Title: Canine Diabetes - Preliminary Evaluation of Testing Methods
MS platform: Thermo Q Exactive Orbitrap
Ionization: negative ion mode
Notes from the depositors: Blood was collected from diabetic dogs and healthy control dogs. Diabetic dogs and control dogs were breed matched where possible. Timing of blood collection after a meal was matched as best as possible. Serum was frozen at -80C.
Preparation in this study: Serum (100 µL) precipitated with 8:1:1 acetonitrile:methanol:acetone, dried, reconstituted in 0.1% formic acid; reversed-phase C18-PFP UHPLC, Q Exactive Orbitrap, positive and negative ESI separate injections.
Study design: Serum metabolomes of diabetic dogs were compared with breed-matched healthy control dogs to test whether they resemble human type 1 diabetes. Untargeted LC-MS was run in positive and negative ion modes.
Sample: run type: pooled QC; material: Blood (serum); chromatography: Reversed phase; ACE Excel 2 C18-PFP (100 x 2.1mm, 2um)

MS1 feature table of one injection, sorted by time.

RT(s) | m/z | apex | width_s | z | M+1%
39 | 758.872 | 2.3e5 | 1 | - | -
39 | 892.795 | 2.2e5 | 1 | - | -
39 | 868.840 | 2.2e5 | 1 | 1 | 23
39 | 466.881 | 1.9e5 | 2 | - | -
39 | 534.868 | 1.8e5 | 2 | - | -
39 | 902.829 | 1.8e5 | 1 | - | -
39 | 748.833 | 1.6e5 | 1 | - | -
39 | 960.782 | 1.5e5 | 1 | - | -
39 | 936.825 | 1.4e5 | 1 | - | -
39 | 622.844 | 1.2e5 | 1 | - | -
39 | 843.330 | 1.2e5 | 1 | 2 | 85
39 | 729.850 | 1.1e5 | 2 | - | -
39 | 767.356 | 9.8e4 | 1 | - | -
39 | 196.947 | 4.9e5 | 2 | - | -
39 | 96.960 | 4.7e5 | 1 | - | -
39 | 782.831 | 3.1e5 | 1 | - | -
39 | 254.917 | 3.0e5 | 1 | - | -
39 | 164.947 | 3.0e5 | 1 | - | -
39 | 186.929 | 2.8e5 | 1 | - | -
39 | 348.895 | 2.8e5 | 1 | - | -
39 | 280.908 | 1.6e5 | 1 | - | -
39 | 850.817 | 1.6e5 | 1 | 1 | 49
39 | 113.981 | 1.5e5 | 2 | - | -
39 | 130.958 | 1.4e5 | 2 | - | -
39 | 918.803 | 1.3e5 | 1 | 1 | 36
40 | 526.855 | 7.7e5 | 1 | - | -
40 | 646.857 | 7.5e5 | 1 | - | -
40 | 594.843 | 6.8e5 | 1 | - | -
40 | 512.879 | 5.5e5 | 1 | - | -
40 | 714.843 | 4.8e5 | 1 | - | -
40 | 580.866 | 4.0e5 | 1 | - | -
40 | 596.841 | 3.0e5 | 1 | - | -
40 | 528.853 | 3.0e5 | 1 | - | -
40 | 164.957 | 2.3e5 | 1 | - | -
40 | 716.845 | 1.7e5 | 1 | - | -
40 | 840.788 | 1.4e5 | 1 | - | -
40 | 882.770 | 1.1e5 | 1 | - | -
40 | 502.850 | 6.6e5 | 1 | - | -
40 | 516.826 | 5.1e5 | 1 | - | -
40 | 636.827 | 4.7e5 | 1 | - | -
40 | 324.890 | 4.6e5 | 1 | - | -
40 | 570.837 | 4.5e5 | 1 | - | -
40 | 392.878 | 3.8e5 | 1 | - | -
40 | 460.866 | 3.6e5 | 1 | - | -
40 | 638.826 | 2.8e5 | 1 | - | -
40 | 236.916 | 2.6e5 | 1 | - | -
40 | 352.912 | 2.2e5 | 1 | - | -
40 | 368.891 | 1.4e5 | 1 | - | -
40 | 492.821 | 7.1e5 | 1 | - | -
40 | 380.851 | 6.8e5 | 1 | - | -
40 | 490.824 | 6.6e5 | 1 | - | -
40 | 448.839 | 5.5e5 | 1 | - | -
40 | 382.849 | 5.0e5 | 1 | - | -
40 | 440.808 | 4.8e5 | 1 | - | -
40 | 506.798 | 4.0e5 | 1 | - | -
40 | 550.779 | 4.0e5 | 1 | - | -
40 | 558.812 | 4.0e5 | 1 | - | -
40 | 450.837 | 3.9e5 | 1 | - | -
40 | 508.795 | 3.8e5 | 1 | - | -
40 | 256.903 | 3.6e5 | 1 | - | -
40 | 548.783 | 3.2e5 | 1 | - | -
40 | 566.753 | 3.0e5 | 1 | - | -
40 | 426.829 | 2.4e5 | 1 | - | -
40 | 284.846 | 2.1e5 | 1 | - | -
40 | 368.869 | 2.0e5 | 1 | - | -
40 | 284.925 | 1.9e5 | 1 | - | -
40 | 626.710 | 1.8e5 | 1 | - | -
40 | 232.914 | 1.4e5 | 1 | - | -
40 | 300.902 | 1.2e5 | 1 | - | -
40 | 314.861 | 7.4e5 | 3 | - | -
40 | 482.792 | 6.2e5 | 1 | - | -
40 | 300.884 | 5.3e5 | 1 | - | -
40 | 480.795 | 4.9e5 | 1 | - | -
40 | 358.843 | 4.8e5 | 1 | - | -
40 | 540.750 | 4.6e5 | 1 | - | -
40 | 498.766 | 4.1e5 | 1 | - | -
40 | 438.810 | 3.5e5 | 1 | - | -
40 | 624.712 | 3.4e5 | 1 | - | -
40 | 598.709 | 3.4e5 | 1 | - | -
40 | 164.927 | 3.0e5 | 2 | - | -
40 | 556.725 | 3.0e5 | 1 | - | -
40 | 484.788 | 2.8e5 | 1 | - | -
40 | 496.769 | 2.7e5 | 1 | - | -
40 | 542.748 | 2.6e5 | 1 | - | -
40 | 600.707 | 2.6e5 | 1 | - | -
40 | 538.753 | 2.3e5 | 1 | - | -
40 | 558.722 | 2.1e5 | 1 | - | -
40 | 500.764 | 1.8e5 | 1 | - | -
40 | 612.685 | 1.7e5 | 2 | - | -
40 | 672.643 | 1.3e5 | 2 | - | -
40 | 618.678 | 1.1e5 | 1 | - | -
40 | 472.763 | 6.5e5 | 2 | - | -
40 | 232.897 | 6.3e5 | 3 | - | -
40 | 412.808 | 6.2e5 | 1 | - | -
40 | 488.737 | 5.3e5 | 3 | - | -
40 | 430.779 | 5.1e5 | 3 | - | -
40 | 148.950 | 4.8e5 | 1 | - | -
40 | 428.782 | 4.7e5 | 3 | - | -
40 | 216.937 | 4.4e5 | 2 | - | -
40 | 416.801 | 3.9e5 | 1 | - | -
40 | 530.721 | 3.9e5 | 3 | - | -
40 | 474.760 | 3.9e5 | 2 | - | -
40 | 546.696 | 3.8e5 | 2 | - | -
40 | 588.679 | 3.7e5 | 2 | - | -
40 | 548.693 | 3.6e5 | 2 | - | -
40 | 470.767 | 3.5e5 | 2 | - | -
40 | 614.683 | 3.5e5 | 1 | - | -
40 | 486.740 | 3.4e5 | 2 | - | -
40 | 590.677 | 3.4e5 | 2 | - | -
40 | 532.719 | 2.9e5 | 1 | - | -
40 | 616.680 | 2.8e5 | 2 | - | -
40 | 432.776 | 2.5e5 | 3 | - | -
40 | 150.947 | 2.1e5 | 1 | - | -
40 | 528.724 | 2.0e5 | 1 | - | -
40 | 674.639 | 1.9e5 | 1 | - | -
40 | 656.668 | 1.8e5 | 1 | - | -
40 | 630.658 | 1.7e5 | 2 | - | -
40 | 554.727 | 1.7e5 | 3 | - | -
40 | 648.634 | 1.6e5 | 2 | - | -
40 | 154.898 | 1.6e5 | 1 | - | -
40 | 476.757 | 1.5e5 | 1 | - | -
40 | 592.674 | 1.5e5 | 1 | - | -
40 | 586.681 | 1.3e5 | 2 | - | -
40 | 534.715 | 1.2e5 | 1 | - | -
41 | 404.776 | 8.0e5 | 2 | - | -
41 | 462.735 | 7.6e5 | 2 | - | -
41 | 464.732 | 5.9e5 | 2 | - | -
41 | 596.623 | 5.8e5 | 2 | - | -
41 | 406.773 | 5.3e5 | 2 | - | -
41 | 402.779 | 5.0e5 | 2 | - | -
41 | 520.692 | 4.2e5 | 2 | - | -
41 | 578.650 | 4.1e5 | 2 | - | -
41 | 604.654 | 4.1e5 | 2 | - | -
41 | 606.652 | 4.0e5 | 2 | - | -
41 | 580.648 | 4.0e5 | 2 | - | -
41 | 103.960 | 3.9e5 | 3 | - | -
41 | 460.738 | 3.8e5 | 2 | - | -
41 | 582.645 | 2.6e5 | 2 | - | -
41 | 466.728 | 2.5e5 | 2 | - | -
41 | 608.649 | 2.4e5 | 2 | - | -
41 | 140.918 | 2.2e5 | 1 | - | -
41 | 544.699 | 2.2e5 | 2 | - | -
41 | 138.921 | 2.0e5 | 1 | - | -
41 | 518.694 | 1.9e5 | 2 | - | -
41 | 408.769 | 1.6e5 | 2 | - | -
41 | 666.605 | 1.3e5 | 2 | - | -
41 | 576.654 | 1.2e5 | 2 | - | -
41 | 706.592 | 1.1e5 | 2 | - | -
41 | 452.706 | 7.5e5 | 2 | - | -
41 | 394.747 | 7.0e5 | 3 | - | -
41 | 454.703 | 6.6e5 | 3 | - | -
41 | 538.664 | 4.4e5 | 2 | - | -
41 | 456.700 | 3.6e5 | 2 | - | -
41 | 522.689 | 3.5e5 | 2 | - | -
41 | 598.620 | 3.4e5 | 2 | - | -
41 | 350.811 | 2.1e5 | 2 | - | -
41 | 524.686 | 1.9e5 | 2 | - | -
41 | 592.628 | 1.7e5 | 2 | - | -
41 | 508.664 | 1.4e5 | 2 | - | -
41 | 822.425 | 1.4e5 | 1 | - | -
41 | 840.483 | 1.1e5 | 1 | - | -
41 | 794.421 | 1.1e5 | 1 | - | -
41 | 722.569 | 1.1e5 | 2 | - | -
41 | 396.744 | 5.8e5 | 3 | - | -
41 | 594.625 | 4.8e5 | 2 | - | -
41 | 568.621 | 4.1e5 | 2 | - | -
41 | 526.638 | 4.0e5 | 2 | - | -
41 | 392.750 | 3.7e5 | 3 | - | -
41 | 510.662 | 3.5e5 | 2 | - | -
41 | 572.616 | 3.3e5 | 2 | - | -
41 | 540.662 | 2.4e5 | 2 | - | -
41 | 514.657 | 2.4e5 | 2 | - | -
41 | 820.428 | 2.1e5 | 2 | - | -
41 | 838.397 | 2.0e5 | 2 | - | -
41 | 854.370 | 1.9e5 | 2 | - | -
41 | 712.539 | 1.8e5 | 2 | - | -
41 | 105.957 | 1.5e5 | 3 | - | -
41 | 534.670 | 1.5e5 | 2 | - | -
41 | 474.671 | 1.5e5 | 2 | - | -
41 | 676.504 | 1.5e5 | 2 | - | -
41 | 646.637 | 1.5e5 | 2 | - | -
41 | 574.614 | 1.4e5 | 1 | - | -
41 | 838.484 | 1.3e5 | 2 | - | -
41 | 532.629 | 1.2e5 | 1 | - | -
41 | 240.840 | 1.2e5 | 2 | - | -
41 | 524.641 | 1.2e5 | 2 | - | -
41 | 420.750 | 7.6e5 | 2 | - | -
41 | 586.594 | 7.0e5 | 2 | - | -
41 | 480.706 | 7.0e5 | 2 | - | -
41 | 412.718 | 6.8e5 | 3 | - | -
41 | 612.597 | 5.6e5 | 2 | - | -
41 | 584.596 | 5.3e5 | 2 | - | -
41 | 472.674 | 5.1e5 | 2 | - | -
41 | 418.753 | 5.0e5 | 2 | - | -
41 | 588.591 | 5.0e5 | 2 | - | -
41 | 164.909 | 4.9e5 | 3 | - | -
41 | 476.712 | 4.6e5 | 2 | - | -
41 | 484.654 | 4.6e5 | 2 | - | -
41 | 494.683 | 4.6e5 | 2 | - | -
41 | 536.667 | 4.6e5 | 2 | - | -
41 | 340.782 | 4.5e5 | 2 | - | -
41 | 528.635 | 4.4e5 | 3 | - | -
41 | 570.618 | 4.0e5 | 2 | - | -
41 | 356.757 | 3.9e5 | 2 | - | -
41 | 466.682 | 3.8e5 | 2 | - | -
41 | 512.660 | 3.8e5 | 2 | - | -
41 | 414.715 | 3.4e5 | 2 | - | -
41 | 488.648 | 3.3e5 | 2 | - | -
41 | 450.708 | 3.3e5 | 2 | - | -
41 | 530.632 | 3.3e5 | 2 | - | -
41 | 482.703 | 3.3e5 | 2 | - | -
41 | 618.544 | 3.0e5 | 2 | - | -
41 | 644.551 | 2.5e5 | 2 | - | -
41 | 654.581 | 2.4e5 | 2 | - | -
41 | 542.612 | 2.3e5 | 2 | - | -
41 | 546.607 | 2.3e5 | 2 | - | -
41 | 852.372 | 2.3e5 | 2 | - | -
41 | 590.588 | 2.3e5 | 2 | - | -
41 | 836.400 | 2.2e5 | 2 | - | -
41 | 656.578 | 2.1e5 | 2 | - | -
41 | 660.526 | 2.1e5 | 2 | - | -
41 | 834.400 | 2.1e5 | 2 | - | -
41 | 818.428 | 1.9e5 | 2 | - | -
41 | 830.450 | 1.9e5 | 2 | - | -
41 | 646.549 | 1.8e5 | 2 | - | -
41 | 862.404 | 1.7e5 | 2 | - | -
41 | 582.599 | 1.6e5 | 2 | - | -
41 | 672.554 | 1.5e5 | 2 | - | -
41 | 718.487 | 1.5e5 | 2 | - | -
41 | 600.617 | 1.4e5 | 2 | - | -
41 | 720.478 | 1.4e5 | 1 | - | -
41 | 864.399 | 1.3e5 | 2 | - | -
41 | 602.657 | 1.3e5 | 2 | - | -
41 | 856.456 | 1.3e5 | 2 | - | -
41 | 458.697 | 1.3e5 | 2 | - | -
41 | 668.559 | 1.2e5 | 1 | - | -
41 | 698.554 | 1.2e5 | 1 | - | -
41 | 642.555 | 1.1e5 | 2 | - | -
41 | 142.012 | 1.0e5 | 1 | - | -
41 | 550.643 | 1.0e5 | 2 | - | -
41 | 880.375 | 9.9e4 | 2 | - | -
41 | 410.721 | 7.4e5 | 3 | - | -
41 | 368.736 | 6.4e5 | 2 | - | -
41 | 602.568 | 6.0e5 | 2 | - | -
41 | 486.651 | 5.1e5 | 2 | - | -
41 | 604.566 | 4.4e5 | 2 | - | -
41 | 610.599 | 3.9e5 | 2 | - | -
41 | 242.790 | 3.9e5 | 3 | - | -
41 | 408.724 | 3.8e5 | 2 | - | -
41 | 370.733 | 3.8e5 | 2 | - | -
41 | 366.739 | 3.7e5 | 2 | - | -
41 | 552.641 | 3.6e5 | 2 | - | -
41 | 250.822 | 3.2e5 | 2 | - | -
41 | 544.610 | 3.2e5 | 2 | - | -
41 | 620.628 | 2.8e5 | 2 | - | -
41 | 562.669 | 2.6e5 | 2 | - | -
41 | 638.602 | 2.4e5 | 2 | - | -
41 | 398.741 | 2.3e5 | 3 | - | -
41 | 424.744 | 2.3e5 | 2 | - | -
41 | 620.543 | 2.3e5 | 2 | - | -
41 | 430.689 | 2.2e5 | 2 | - | -
41 | 670.556 | 2.2e5 | 2 | - | -
41 | 482.658 | 2.1e5 | 2 | - | -
41 | 498.677 | 2.1e5 | 2 | - | -
41 | 704.505 | 1.9e5 | 1 | - | -
41 | 846.427 | 1.8e5 | 2 | - | -
41 | 702.509 | 1.5e5 | 2 | - | -
41 | 686.531 | 1.5e5 | 2 | - | -
41 | 688.527 | 1.4e5 | 1 | - | -
41 | 314.772 | 1.4e5 | 2 | - | -
41 | 678.498 | 1.4e5 | 2 | - | -
41 | 850.375 | 1.3e5 | 2 | - | -
41 | 728.514 | 1.3e5 | 2 | - | -
41 | 622.539 | 1.2e5 | 2 | - | -
41 | 308.827 | 1.1e5 | 2 | - | -
41 | 736.458 | 1.1e5 | 2 | - | -
41 | 588.545 | 1.1e5 | 2 | - | -
41 | 746.483 | 1.0e5 | 1 | - | -
42 | 364.788 | 7.3e5 | 2 | - | -
42 | 298.798 | 5.9e5 | 2 | - | -
42 | 422.747 | 5.3e5 | 2 | - | -
42 | 436.724 | 4.6e5 | 2 | - | -
42 | 426.695 | 4.1e5 | 2 | - | -
42 | 428.692 | 4.0e5 | 2 | - | -
42 | 614.596 | 3.0e5 | 2 | - | -
42 | 606.563 | 2.5e5 | 2 | - | -
42 | 424.698 | 2.3e5 | 2 | - | -
42 | 434.727 | 2.3e5 | 2 | - | -
42 | 492.686 | 2.3e5 | 2 | - | -
42 | 630.572 | 2.2e5 | 2 | - | -
42 | 636.605 | 2.0e5 | 2 | - | -
42 | 626.575 | 1.9e5 | 2 | - | -
42 | 616.544 | 1.8e5 | 2 | - | -
42 | 662.523 | 1.7e5 | 2 | - | -
42 | 556.636 | 1.6e5 | 2 | - | -
42 | 678.588 | 1.5e5 | 1 | - | -
42 | 640.599 | 1.5e5 | 2 | - | -
42 | 696.560 | 1.4e5 | 2 | - | -
42 | 860.402 | 1.3e5 | 1 | - | -
42 | 440.718 | 1.3e5 | 2 | - | -
42 | 878.377 | 1.2e5 | 1 | - | -
42 | 714.533 | 1.1e5 | 2 | - | -
42 | 306.830 | 7.8e5 | 3 | - | -
42 | 238.842 | 7.2e5 | 2 | - | -
42 | 308.780 | 6.3e5 | 2 | - | -
42 | 312.775 | 5.3e5 | 2 | - | -
42 | 378.765 | 5.1e5 | 2 | - | -
42 | 496.680 | 4.0e5 | 2 | - | -
42 | 600.571 | 3.6e5 | 2 | - | -
42 | 622.626 | 3.3e5 | 2 | - | -
42 | 438.721 | 3.3e5 | 2 | - | -
42 | 554.639 | 3.2e5 | 2 | - | -
42 | 628.574 | 3.1e5 | 2 | - | -
42 | 252.819 | 3.1e5 | 2 | - | -
42 | 504.711 | 2.9e5 | 2 | - | -
42 | 380.762 | 2.9e5 | 2 | - | -
42 | 564.668 | 2.5e5 | 2 | - | -
42 | 506.708 | 2.4e5 | 2 | - | -
42 | 374.817 | 2.4e5 | 3 | - | -
42 | 664.610 | 2.0e5 | 2 | - | -
42 | 386.797 | 2.0e5 | 2 | - | -
42 | 260.851 | 1.9e5 | 2 | - | -
42 | 502.714 | 1.8e5 | 2 | - | -
42 | 680.586 | 1.6e5 | 2 | - | -
42 | 248.871 | 1.5e5 | 3 | - | -
42 | 652.585 | 1.5e5 | 2 | - | -
42 | 632.656 | 1.5e5 | 2 | - | -
42 | 254.816 | 1.5e5 | 2 | - | -
42 | 608.600 | 1.4e5 | 2 | - | -
42 | 560.672 | 1.4e5 | 2 | - | -
42 | 682.581 | 1.4e5 | 2 | - | -
42 | 318.720 | 1.2e5 | 1 | - | -
42 | 372.820 | 6.2e5 | 3 | - | -
42 | 370.823 | 6.1e5 | 3 | - | -
42 | 320.806 | 4.7e5 | 2 | - | -
42 | 318.809 | 3.9e5 | 2 | - | -
42 | 490.735 | 3.9e5 | 2 | - | -
42 | 176.889 | 3.8e5 | 3 | - | -
42 | 376.768 | 3.3e5 | 2 | - | -
42 | 446.753 | 2.6e5 | 2 | - | -
42 | 624.624 | 2.3e5 | 2 | - | -
42 | 444.756 | 2.2e5 | 2 | - | -
42 | 322.804 | 2.1e5 | 2 | - | -
42 | 388.794 | 2.0e5 | 2 | - | -
42 | 199.034 | 2.0e5 | 2 | - | -
42 | 366.785 | 1.9e5 | 2 | - | -
42 | 372.730 | 1.8e5 | 2 | - | -
42 | 330.835 | 1.5e5 | 1 | - | -
42 | 514.740 | 1.5e5 | 2 | - | -
42 | 572.698 | 1.4e5 | 2 | - | -
42 | 448.750 | 1.3e5 | 2 | - | -
42 | 690.613 | 1.1e5 | 2 | - | -
42 | 870.345 | 1.1e5 | 1 | - | -
42 | 490.645 | 1.0e5 | 1 | - | -
42 | 191.995 | 8.1e5 | 1 | - | -
42 | 236.065 | 2.2e5 | 1 | - | -
42 | 148.904 | 1.6e5 | 1 | - | -
42 | 163.991 | 1.4e5 | 1 | - | -
42 | 316.723 | 1.4e5 | 2 | - | -
42 | 161.994 | 4.8e5 | 1 | - | -
42 | 606.515 | 1.3e5 | 2 | - | -
42 | 858.318 | 1.2e5 | 1 | - | -
43 | 334.126 | 6.3e5 | 1 | - | -
43 | 74.024 | 2.9e5 | 1 | - | -
43 | 634.520 | 2.7e5 | 2 | - | -
43 | 824.371 | 2.6e5 | 1 | - | -
43 | 608.513 | 2.6e5 | 2 | - | -
43 | 652.493 | 2.3e5 | 1 | - | -
43 | 808.400 | 2.3e5 | 1 | - | -
43 | 610.511 | 2.2e5 | 2 | - | -
43 | 830.367 | 2.1e5 | 1 | - | -
43 | 844.342 | 1.9e5 | 2 | - | -
43 | 572.571 | 1.8e5 | 2 | - | -
43 | 514.612 | 1.6e5 | 1 | - | -
43 | 846.342 | 1.6e5 | 2 | - | -
43 | 552.552 | 1.4e5 | 2 | - | -
43 | 492.596 | 1.3e5 | 2 | - | -
43 | 494.593 | 1.3e5 | 2 | - | -
43 | 576.565 | 8.0e5 | 3 | - | -
43 | 462.645 | 7.1e5 | 1 | - | -
43 | 444.674 | 7.0e5 | 1 | - | -
43 | 520.603 | 6.8e5 | 1 | - | -
43 | 502.632 | 6.5e5 | 1 | - | -
43 | 442.677 | 6.4e5 | 1 | - | -
43 | 574.568 | 6.3e5 | 1 | - | -
43 | 516.609 | 6.1e5 | 1 | - | -
43 | 592.539 | 6.1e5 | 2 | - | -
43 | 138.875 | 5.9e5 | 2 | - | -
43 | 388.712 | 5.5e5 | 1 | - | -
43 | 476.622 | 5.5e5 | 1 | - | -
43 | 580.559 | 5.4e5 | 1 | - | -
43 | 594.536 | 5.4e5 | 3 | - | -
43 | 500.635 | 5.3e5 | 1 | - | -
43 | 446.671 | 5.3e5 | 1 | - | -
43 | 560.590 | 5.0e5 | 1 | - | -
43 | 562.587 | 5.0e5 | 1 | - | -
43 | 418.663 | 5.0e5 | 1 | - | -
43 | 360.704 | 4.9e5 | 3 | - | -
43 | 534.580 | 4.9e5 | 1 | - | -
43 | 474.625 | 4.6e5 | 2 | - | -
